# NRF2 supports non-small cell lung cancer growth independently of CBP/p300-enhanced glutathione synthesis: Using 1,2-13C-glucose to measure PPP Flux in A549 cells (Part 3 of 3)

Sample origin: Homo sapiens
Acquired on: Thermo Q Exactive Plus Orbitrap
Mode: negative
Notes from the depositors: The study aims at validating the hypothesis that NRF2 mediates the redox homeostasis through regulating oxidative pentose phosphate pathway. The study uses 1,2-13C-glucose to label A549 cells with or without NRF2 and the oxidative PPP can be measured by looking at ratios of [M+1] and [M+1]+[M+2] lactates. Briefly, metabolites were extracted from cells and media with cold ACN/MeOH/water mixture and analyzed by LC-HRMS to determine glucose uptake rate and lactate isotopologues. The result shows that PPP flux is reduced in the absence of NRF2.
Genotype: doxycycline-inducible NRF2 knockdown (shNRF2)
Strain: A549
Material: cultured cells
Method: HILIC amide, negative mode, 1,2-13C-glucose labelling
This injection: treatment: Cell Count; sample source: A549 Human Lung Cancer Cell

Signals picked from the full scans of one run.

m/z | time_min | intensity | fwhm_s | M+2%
208.028 | 3.33 | 1.5e6 | 2 | -
263.061 | 3.33 | 1.3e6 | 3 | -
162.838 | 3.33 | 1.3e6 | 2 | -
304.946 | 3.33 | 1.2e6 | 1 | -
152.883 | 3.33 | 1.2e6 | 2 | -
115.003 | 3.33 | 1.1e6 | 3 | -
160.841 | 3.33 | 1.1e6 | 4 | -
228.975 | 3.33 | 1.1e6 | 2 | -
287.144 | 3.33 | 9.6e5 | 3 | -
150.886 | 3.33 | 9.5e5 | 3 | -
300.011 | 3.33 | 9.3e5 | 1 | -
341.054 | 3.33 | 8.6e5 | 1 | -
306.953 | 3.33 | 7.6e5 | 1 | -
95.980 | 3.33 | 7.1e5 | 1 | -
399.060 | 3.33 | 6.2e5 | 1 | -
260.150 | 3.33 | 6.2e5 | 2 | -
400.063 | 3.33 | 5.7e5 | 2 | -
251.005 | 3.33 | 5.1e5 | 1 | -
227.022 | 3.33 | 4.8e5 | 1 | -
192.024 | 3.33 | 4.4e5 | 2 | -
154.880 | 3.33 | 4.2e5 | 4 | -
143.045 | 3.33 | 4.1e5 | 3 | -
303.003 | 3.34 | 5.1e6 | 1 | -
295.058 | 3.34 | 5.0e6 | 2 | -
132.867 | 3.34 | 4.0e6 | 3 | -
294.054 | 3.34 | 3.1e6 | 2 | -
296.061 | 3.34 | 3.0e6 | 2 | -
292.055 | 3.34 | 2.1e6 | 2 | -
224.018 | 3.34 | 1.3e6 | 3 | -
302.993 | 3.34 | 1.1e6 | 1 | -
132.945 | 3.34 | 1.0e6 | 1 | -
191.019 | 3.34 | 9.8e5 | 3 | -
80.974 | 3.34 | 9.6e5 | 3 | -
251.085 | 3.34 | 7.4e5 | 1 | -
266.804 | 3.34 | 7.3e5 | 4 | -
343.044 | 3.34 | 6.9e5 | 1 | -
217.071 | 3.34 | 6.5e5 | 2 | -
298.068 | 3.34 | 6.1e5 | 2 | -
226.025 | 3.34 | 6.1e5 | 2 | -
252.993 | 3.34 | 5.1e5 | 2 | -
341.037 | 3.34 | 5.0e5 | 2 | -
249.079 | 3.34 | 4.9e5 | 2 | -
342.057 | 3.34 | 4.5e5 | 1 | -
117.009 | 3.34 | 4.5e5 | 2 | -
286.050 | 3.34 | 4.3e5 | 3 | -
231.087 | 3.34 | 4.1e5 | 2 | -
200.092 | 3.34 | 5.3e6 | 1 | -
202.108 | 3.34 | 3.6e6 | 2 | -
208.934 | 3.34 | 3.5e6 | 1 | -
210.931 | 3.34 | 1.7e6 | 1 | -
268.801 | 3.34 | 1.3e6 | 2 | -
270.798 | 3.34 | 1.1e6 | 2 | -
294.062 | 3.34 | 1.1e6 | 2 | -
303.013 | 3.34 | 1.0e6 | 2 | -
252.089 | 3.34 | 9.6e5 | 1 | -
270.976 | 3.34 | 8.3e5 | 2 | -
346.872 | 3.34 | 8.2e5 | 2 | -
250.082 | 3.34 | 7.6e5 | 1 | -
88.003 | 3.34 | 6.9e5 | 5 | -
143.009 | 3.34 | 6.7e5 | 1 | -
269.055 | 3.34 | 6.7e5 | 1 | -
270.058 | 3.34 | 6.6e5 | 2 | -
161.059 | 3.34 | 5.8e5 | 1 | -
197.807 | 3.34 | 5.8e5 | 3 | -
272.795 | 3.34 | 5.2e5 | 2 | -
116.071 | 3.34 | 5.1e5 | 2 | -
275.036 | 3.34 | 4.9e5 | 2 | -
256.039 | 3.34 | 4.4e5 | 2 | -
502.633 | 3.34 | 4.4e5 | 1 | -
253.092 | 3.34 | 4.4e5 | 2 | -
326.760 | 3.34 | 4.2e5 | 2 | -
305.009 | 3.34 | 4.1e5 | 1 | -
136.891 | 3.35 | 3.6e6 | 2 | -
112.984 | 3.35 | 3.2e6 | 1 | -
258.056 | 3.35 | 2.6e6 | 3 | 17
169.833 | 3.35 | 1.4e6 | 2 | -
135.894 | 3.35 | 1.3e6 | 2 | -
167.836 | 3.35 | 1.1e6 | 2 | -
224.067 | 3.35 | 9.8e5 | 2 | -
276.062 | 3.35 | 9.0e5 | 3 | -
61.017 | 3.35 | 8.7e5 | 5 | -
318.128 | 3.35 | 7.2e5 | 1 | -
116.971 | 3.35 | 6.7e5 | 4 | -
166.050 | 3.35 | 6.4e5 | 2 | -
210.842 | 3.35 | 6.4e5 | 2 | -
171.831 | 3.35 | 5.9e5 | 2 | -
348.870 | 3.35 | 5.7e5 | 3 | -
371.105 | 3.35 | 5.6e5 | 2 | -
243.968 | 3.35 | 4.5e5 | 4 | -
100.003 | 3.35 | 4.4e5 | 3 | -
296.030 | 3.35 | 4.3e5 | 1 | -
190.047 | 3.35 | 4.1e5 | 2 | -
401.078 | 3.35 | 3.9e5 | 1 | -
134.046 | 3.35 | 4.0e6 | 4 | -
88.039 | 3.35 | 2.1e6 | 2 | -
322.077 | 3.35 | 1.4e6 | 1 | -
146.081 | 3.35 | 1.2e6 | 2 | -
316.121 | 3.35 | 1.1e6 | 2 | -
294.032 | 3.35 | 8.6e5 | 1 | -
255.233 | 3.35 | 8.1e5 | 5 | -
512.334 | 3.35 | 8.1e5 | 2 | -
132.899 | 3.35 | 6.2e5 | 2 | -
104.953 | 3.35 | 4.5e5 | 4 | -
141.016 | 3.36 | 1.3e6 | 4 | -
102.956 | 3.36 | 1.1e6 | 10 | -
437.214 | 3.36 | 9.5e5 | 1 | -
195.810 | 3.36 | 6.0e5 | 3 | -
140.985 | 3.36 | 5.2e5 | 7 | -
123.901 | 3.36 | 3.5e6 | 2 | -
60.016 | 3.36 | 2.4e6 | 5 | -
100.932 | 3.36 | 5.6e5 | 3 | -
281.099 | 3.36 | 5.0e5 | 2 | -
318.029 | 3.36 | 4.9e5 | 1 | -
103.002 | 3.37 | 1.3e6 | 2 | -
116.927 | 3.37 | 6.4e5 | 2 | -
127.000 | 3.37 | 3.7e6 | 2 | -
61.987 | 3.37 | 2.0e6 | 3 | -
116.933 | 3.37 | 1.1e6 | 6 | -
283.264 | 3.37 | 5.3e5 | 5 | -
212.979 | 3.38 | 2.7e6 | 12 | -
65.013 | 3.38 | 1.5e6 | 6 | -
125.899 | 3.38 | 1.3e6 | 4 | -
146.965 | 3.38 | 6.7e5 | 2 | -
135.970 | 3.38 | 4.7e5 | 6 | -
114.935 | 3.38 | 2.5e6 | 6 | -
159.018 | 3.38 | 1.4e6 | 3 | -
176.008 | 3.39 | 1.2e6 | 5 | -
244.103 | 3.39 | 5.1e5 | 3 | -
242.096 | 3.39 | 4.6e5 | 2 | -
174.001 | 3.39 | 2.0e6 | 5 | -
152.064 | 3.39 | 7.8e5 | 3 | -
103.039 | 3.39 | 6.9e5 | 4 | -
330.117 | 3.39 | 4.6e5 | 3 | -
148.979 | 3.40 | 1.0e6 | 10 | -
232.059 | 3.41 | 1.7e6 | 4 | -
125.899 | 3.41 | 1.5e6 | 2 | 38
243.062 | 3.41 | 9.8e5 | 3 | -
123.901 | 3.41 | 3.5e6 | 2 | -
147.044 | 3.41 | 1.1e6 | 2 | -
222.030 | 3.41 | 4.6e5 | 3 | -
130.086 | 3.41 | 1.6e6 | 1 | -
307.047 | 3.41 | 6.4e5 | 6 | -
309.054 | 3.41 | 3.9e5 | 7 | -
276.085 | 3.42 | 2.6e6 | 3 | -
278.092 | 3.42 | 1.4e6 | 3 | -
151.060 | 3.42 | 1.3e6 | 4 | -
243.099 | 3.42 | 7.2e5 | 4 | -
123.901 | 3.42 | 3.6e6 | 5 | -
241.093 | 3.42 | 8.4e5 | 3 | -
346.142 | 3.42 | 6.3e5 | 3 | -
249.079 | 3.42 | 4.7e5 | 2 | -
125.899 | 3.43 | 1.2e6 | 4 | -
261.055 | 3.43 | 6.7e5 | 2 | -
271.070 | 3.43 | 5.3e5 | 3 | -
258.056 | 3.43 | 5.2e5 | 2 | -
147.044 | 3.43 | 8.9e5 | 2 | -
245.975 | 3.43 | 4.4e5 | 8 | -
153.067 | 3.44 | 4.1e5 | 5 | -
134.046 | 3.44 | 4.0e6 | 3 | -
87.008 | 3.44 | 1.3e6 | 14 | -
279.080 | 3.44 | 7.7e5 | 6 | -
150.986 | 3.44 | 5.8e5 | 10 | -
215.032 | 3.45 | 2.8e6 | 7 | -
198.074 | 3.45 | 2.1e6 | 3 | -
144.066 | 3.45 | 9.2e5 | 3 | -
324.993 | 3.45 | 4.9e5 | 7 | -
317.065 | 3.45 | 3.9e5 | 5 | -
146.982 | 3.46 | 2.7e6 | 10 | -
242.101 | 3.46 | 1.3e6 | 3 | -
171.027 | 3.46 | 8.1e5 | 8 | -
217.039 | 3.46 | 4.4e6 | 7 | 30
217.030 | 3.46 | 1.0e6 | 6 | -
202.108 | 3.46 | 6.6e5 | 2 | -
337.906 | 3.46 | 5.0e5 | 10 | -
310.115 | 3.47 | 1.1e6 | 3 | -
244.108 | 3.47 | 8.6e5 | 3 | -
158.014 | 3.47 | 5.4e5 | 7 | -
273.101 | 3.47 | 5.3e6 | 7 | -
173.081 | 3.47 | 1.2e6 | 2 | -
87.019 | 3.47 | 4.2e5 | 4 | -
258.066 | 3.47 | 4.0e5 | 7 | -
159.018 | 3.47 | 3.3e6 | 7 | -
314.128 | 3.47 | 9.1e5 | 4 | -
315.059 | 3.47 | 8.0e5 | 6 | -
143.034 | 3.47 | 4.1e5 | 8 | -
383.046 | 3.47 | 3.9e5 | 5 | -
312.122 | 3.48 | 1.5e6 | 5 | -
93.034 | 3.48 | 1.7e6 | 13 | -
71.013 | 3.49 | 9.8e5 | 9 | -
256.059 | 3.49 | 3.9e5 | 5 | -
260.082 | 3.49 | 2.5e6 | 3 | 39
262.089 | 3.49 | 7.9e5 | 3 | -
132.867 | 3.49 | 7.6e5 | 3 | -
162.838 | 3.49 | 6.5e5 | 2 | -
89.028 | 3.49 | 5.7e5 | 1 | -
197.807 | 3.49 | 5.6e5 | 4 | -
195.810 | 3.49 | 5.4e5 | 2 | -
91.035 | 3.49 | 4.0e5 | 3 | -
315.140 | 3.50 | 3.4e6 | 3 | -
88.997 | 3.50 | 2.4e6 | 2 | -
91.003 | 3.50 | 1.9e6 | 2 | -
91.058 | 3.50 | 1.8e6 | 3 | -
119.034 | 3.50 | 5.6e5 | 7 | -
226.111 | 3.50 | 1.8e6 | 4 | -
91.033 | 3.50 | 1.4e6 | 4 | -
73.019 | 3.50 | 5.9e5 | 7 | -
88.039 | 3.51 | 7.4e5 | 3 | -
125.899 | 3.51 | 6.4e5 | 3 | -
159.065 | 3.51 | 4.9e5 | 2 | -
179.055 | 3.51 | 2.9e6 | 7 | -
436.085 | 3.51 | 5.0e5 | 3 | -
181.062 | 3.52 | 3.9e6 | 7 | -
161.045 | 3.52 | 5.6e5 | 7 | -
130.050 | 3.52 | 2.7e6 | 3 | 19
270.091 | 3.52 | 8.0e5 | 6 | -
163.051 | 3.52 | 6.2e5 | 7 | -
145.041 | 3.52 | 4.6e5 | 3 | -
115.030 | 3.53 | 7.0e5 | 7 | -
268.104 | 3.53 | 1.4e6 | 4 | -
219.018 | 3.53 | 3.7e6 | 1 | 28
217.012 | 3.53 | 2.7e6 | 2 | 8
145.050 | 3.53 | 9.4e5 | 2 | -
270.111 | 3.53 | 5.7e5 | 4 | -
162.956 | 3.54 | 4.2e5 | 2 | -
118.930 | 3.54 | 2.4e6 | 1 | -
174.992 | 3.55 | 4.4e6 | 4 | 9
424.870 | 3.56 | 9.0e5 | 4 | -
378.886 | 3.56 | 8.0e5 | 7 | -
256.947 | 3.56 | 4.0e5 | 3 | -
118.930 | 3.56 | 3.4e6 | 3 | -
280.908 | 3.56 | 2.1e6 | 7 | -
340.909 | 3.56 | 1.3e6 | 3 | -
120.927 | 3.56 | 1.0e6 | 4 | -
294.924 | 3.56 | 7.1e5 | 7 | -
532.793 | 3.56 | 6.7e5 | 4 | -
342.915 | 3.56 | 6.2e5 | 4 | -
426.878 | 3.56 | 5.2e5 | 3 | -
468.802 | 3.56 | 4.9e5 | 2 | -
508.832 | 3.56 | 4.7e5 | 3 | -
478.821 | 3.57 | 4.7e6 | 3 | 39
562.782 | 3.57 | 4.3e6 | 3 | 37
632.728 | 3.57 | 2.6e6 | 3 | 49
646.744 | 3.57 | 2.0e6 | 3 | 51
492.837 | 3.57 | 1.2e6 | 3 | 35
716.690 | 3.57 | 1.1e6 | 3 | 68
324.914 | 3.57 | 1.1e6 | 3 | -
730.706 | 3.57 | 8.7e5 | 2 | 60
286.854 | 3.57 | 8.6e5 | 3 | -
384.840 | 3.57 | 6.4e5 | 2 | -
660.759 | 3.57 | 6.3e5 | 2 | -
370.815 | 3.57 | 6.0e5 | 3 | -
173.988 | 3.57 | 5.4e5 | 3 | -
546.809 | 3.57 | 5.1e5 | 4 | -
552.764 | 3.57 | 4.8e5 | 3 | -
288.851 | 3.57 | 4.7e5 | 3 | -
300.878 | 3.57 | 4.5e5 | 3 | -
800.652 | 3.57 | 4.4e5 | 2 | -
454.777 | 3.57 | 4.2e5 | 2 | -
662.758 | 3.57 | 4.0e5 | 3 | -
408.875 | 3.57 | 1.5e6 | 3 | 38
576.798 | 3.57 | 1.0e6 | 3 | 57
448.831 | 3.57 | 8.5e5 | 5 | -
156.990 | 3.57 | 7.3e5 | 4 | -
462.847 | 3.57 | 5.8e5 | 5 | -
226.936 | 3.58 | 2.1e6 | 3 | -
381.972 | 3.58 | 6.5e5 | 5 | -
187.001 | 3.58 | 4.4e5 | 4 | -
364.870 | 3.58 | 1.5e6 | 6 | -
196.946 | 3.59 | 9.7e5 | 7 | -
90.027 | 3.63 | 2.9e6 | 2 | -
130.963 | 3.63 | 5.9e5 | 3 | -
214.048 | 3.63 | 4.1e6 | 6 | -
71.013 | 3.63 | 1.0e6 | 3 | -
198.074 | 3.63 | 6.9e5 | 4 | -
302.065 | 3.64 | 7.1e5 | 2 | -
103.030 | 3.64 | 4.9e5 | 3 | -
130.930 | 3.65 | 9.5e5 | 7 | -
73.019 | 3.65 | 7.7e5 | 3 | -
71.013 | 3.66 | 1.6e6 | 1 | -
132.928 | 3.66 | 4.3e5 | 6 | -
289.102 | 3.66 | 2.3e6 | 2 | 6
371.048 | 3.66 | 7.0e5 | 2 | 16
132.056 | 3.66 | 6.9e5 | 1 | -
88.039 | 3.67 | 2.9e6 | 1 | -
115.030 | 3.67 | 1.7e6 | 3 | -
135.067 | 3.67 | 1.1e6 | 3 | -
125.023 | 3.67 | 5.6e5 | 10 | -
214.012 | 3.67 | 5.4e5 | 2 | 24
111.019 | 3.68 | 2.3e6 | 6 | -
198.038 | 3.68 | 4.0e5 | 2 | -
189.040 | 3.69 | 4.4e5 | 2 | -
389.058 | 3.69 | 4.1e5 | 2 | -
307.112 | 3.69 | 2.4e6 | 2 | 5
142.050 | 3.69 | 1.8e6 | 2 | -
312.121 | 3.69 | 1.2e6 | 3 | 25
103.030 | 3.69 | 8.9e5 | 3 | -
310.115 | 3.69 | 6.8e5 | 3 | -
73.019 | 3.69 | 1.5e6 | 2 | -
225.061 | 3.69 | 1.0e6 | 9 | -
298.105 | 3.69 | 4.3e5 | 2 | -
119.034 | 3.70 | 2.5e6 | 3 | 22
227.068 | 3.70 | 9.4e5 | 6 | -
271.095 | 3.70 | 4.8e6 | 4 | -
273.101 | 3.70 | 2.1e6 | 4 | -
113.023 | 3.70 | 1.8e6 | 4 | -
163.051 | 3.70 | 1.7e6 | 6 | -
133.041 | 3.70 | 4.5e5 | 6 | -
71.013 | 3.71 | 2.7e6 | 5 | -
115.030 | 3.71 | 2.5e6 | 2 | -
269.088 | 3.71 | 2.5e6 | 4 | -
101.023 | 3.71 | 1.3e6 | 11 | -
161.045 | 3.71 | 1.2e6 | 7 | -
145.041 | 3.71 | 1.2e6 | 6 | -
103.030 | 3.71 | 9.0e5 | 3 | -
160.061 | 3.71 | 5.2e6 | 2 | 14
217.039 | 3.71 | 1.0e6 | 5 | -
143.034 | 3.71 | 8.0e5 | 5 | -
215.032 | 3.71 | 6.8e5 | 7 | 31
312.158 | 3.71 | 4.6e5 | 3 | -
337.906 | 3.71 | 4.5e5 | 10 | -
141.016 | 3.72 | 2.7e6 | 1 | -
131.034 | 3.72 | 5.8e5 | 7 | -
125.035 | 3.72 | 4.4e5 | 9 | -
75.007 | 3.72 | 2.8e6 | 1 | -
217.119 | 3.73 | 6.1e5 | 2 | -
126.019 | 3.73 | 4.6e5 | 2 | -
226.112 | 3.73 | 1.6e6 | 2 | 6
314.137 | 3.73 | 1.0e6 | 2 | -
144.972 | 3.73 | 9.3e5 | 9 | -
268.104 | 3.73 | 4.8e5 | 2 | -
298.114 | 3.74 | 2.9e6 | 2 | 3
371.150 | 3.74 | 1.3e6 | 3 | -
300.121 | 3.74 | 1.2e6 | 1 | -
312.130 | 3.74 | 1.2e6 | 2 | -
148.051 | 3.74 | 8.8e5 | 1 | -
325.125 | 3.74 | 7.7e5 | 2 | -
142.995 | 3.74 | 5.3e5 | 2 | -
302.128 | 3.74 | 4.4e5 | 1 | -
212.023 | 3.74 | 4.3e5 | 2 | -
316.144 | 3.74 | 4.2e5 | 2 | -
255.072 | 3.74 | 3.9e6 | 2 | -
88.003 | 3.74 | 2.9e6 | 2 | -
114.935 | 3.74 | 2.6e6 | 3 | -
284.090 | 3.74 | 1.3e6 | 2 | -
116.933 | 3.74 | 1.2e6 | 10 | -
173.056 | 3.74 | 1.1e6 | 3 | -
282.083 | 3.74 | 8.1e5 | 2 | -
98.024 | 3.74 | 7.9e5 | 7 | -
373.156 | 3.74 | 4.9e5 | 3 | -
173.006 | 3.74 | 4.7e5 | 2 | -
116.927 | 3.75 | 5.6e5 | 2 | -
121.041 | 3.75 | 3.1e6 | 2 | -
134.894 | 3.75 | 5.5e5 | 2 | -
116.034 | 3.76 | 3.5e6 | 3 | 16
369.152 | 3.76 | 8.6e5 | 1 | -
244.044 | 3.76 | 6.5e5 | 1 | -
260.018 | 3.76 | 6.3e5 | 2 | -
371.159 | 3.76 | 4.4e5 | 1 | -
330.114 | 3.76 | 3.6e6 | 5 | 6
328.116 | 3.76 | 2.4e6 | 2 | 21
74.024 | 3.76 | 2.0e6 | 2 | -
98.024 | 3.76 | 1.8e6 | 2 | 16
326.110 | 3.76 | 1.6e6 | 2 | -
331.055 | 3.76 | 1.1e6 | 2 | 53
84.044 | 3.76 | 4.7e5 | 3 | -
244.023 | 3.76 | 4.5e5 | 2 | -
277.042 | 3.76 | 4.3e5 | 2 | -
104.034 | 3.77 | 7.7e5 | 2 | -
315.081 | 3.77 | 7.0e5 | 2 | 75
228.049 | 3.77 | 6.0e5 | 3 | -
328.107 | 3.77 | 2.4e6 | 5 | -
214.033 | 3.77 | 9.1e5 | 3 | 21
230.007 | 3.77 | 7.1e5 | 3 | -
129.055 | 3.78 | 4.9e5 | 19 | -
232.005 | 3.78 | 1.1e6 | 4 | -
246.021 | 3.78 | 7.1e5 | 5 | -
61.017 | 3.79 | 2.4e6 | 1 | -
216.031 | 3.79 | 1.2e6 | 4 | 6
230.047 | 3.80 | 6.5e5 | 5 | -
125.062 | 3.81 | 4.5e5 | 2 | -
267.084 | 3.81 | 1.1e6 | 2 | -
61.987 | 3.81 | 7.6e5 | 9 | -
177.040 | 3.81 | 6.2e5 | 4 | -
119.034 | 3.82 | 2.2e6 | 2 | -
184.097 | 3.82 | 6.2e5 | 5 | -
168.989 | 3.82 | 4.9e6 | 14 | -
87.008 | 3.82 | 8.9e5 | 12 | -
61.017 | 3.83 | 2.8e6 | 2 | -
308.099 | 3.83 | 9.5e5 | 2 | -
295.034 | 3.83 | 8.3e5 | 2 | -
119.016 | 3.83 | 7.2e5 | 7 | -
240.049 | 3.83 | 5.9e5 | 2 | -
350.121 | 3.83 | 5.1e5 | 2 | -
213.012 | 3.83 | 4.6e5 | 2 | -
196.022 | 3.83 | 2.2e6 | 2 | 4
210.038 | 3.83 | 1.6e6 | 2 | -
279.060 | 3.83 | 1.3e6 | 1 | 13
310.106 | 3.83 | 1.1e6 | 3 | 8
211.996 | 3.83 | 8.9e5 | 2 | -
226.012 | 3.83 | 7.7e5 | 2 | -
